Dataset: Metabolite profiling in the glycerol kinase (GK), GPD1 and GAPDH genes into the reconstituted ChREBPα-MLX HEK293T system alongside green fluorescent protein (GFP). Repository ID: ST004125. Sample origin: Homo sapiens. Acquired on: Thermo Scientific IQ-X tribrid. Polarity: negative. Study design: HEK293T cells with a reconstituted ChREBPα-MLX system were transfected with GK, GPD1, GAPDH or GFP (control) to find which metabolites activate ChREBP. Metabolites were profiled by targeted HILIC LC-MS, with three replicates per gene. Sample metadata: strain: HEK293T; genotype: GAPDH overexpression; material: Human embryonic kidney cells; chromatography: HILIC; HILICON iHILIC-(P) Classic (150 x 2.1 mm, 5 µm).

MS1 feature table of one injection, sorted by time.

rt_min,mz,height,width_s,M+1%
15.37,90.936,3.6e4,17,-
15.37,130.975,1.6e4,16,-
15.40,134.047,8.2e4,13,-
15.40,162.960,7.5e4,6,-
15.40,188.939,4.5e4,6,-
15.40,366.844,2.9e4,6,-
15.40,103.999,1.5e4,19,-
15.42,96.977,3.1e4,10,-
15.48,184.968,1.3e4,11,-
15.56,126.905,5.6e4,161,-
15.58,248.973,6.4e4,161,-
15.58,270.812,3.3e4,161,-
15.58,145.098,2.7e4,162,-
15.61,126.031,4.4e4,23,-
15.61,148.040,2.1e4,161,-
15.66,134.047,1.1e5,16,-
15.66,84.009,1.6e4,162,-
15.69,224.165,5.2e4,161,16
15.69,123.902,2.4e4,161,-
15.75,96.009,4.9e4,161,-
15.77,98.025,1.1e5,161,-
15.80,101.024,6.7e4,47,-
15.85,91.030,2.6e4,161,-
15.88,88.040,1.5e5,161,-
15.88,116.072,6.1e4,161,-
15.93,78.959,2.3e4,159,-
15.93,219.175,1.3e4,158,-
15.96,228.932,1.7e4,8,-
15.99,112.985,1.2e5,39,-
16.01,93.034,2.8e4,88,-
16.04,115.059,1.5e4,161,-
16.07,126.031,4.7e4,24,-
16.07,96.977,4.1e4,47,-
16.09,178.843,3.1e4,158,-
16.09,135.045,2.1e4,161,-
16.12,164.071,1.7e4,158,-
16.18,130.087,6.9e4,118,-
16.18,95.980,6.7e4,65,-
16.20,134.047,1.1e5,23,-
16.20,121.041,7.5e4,107,-
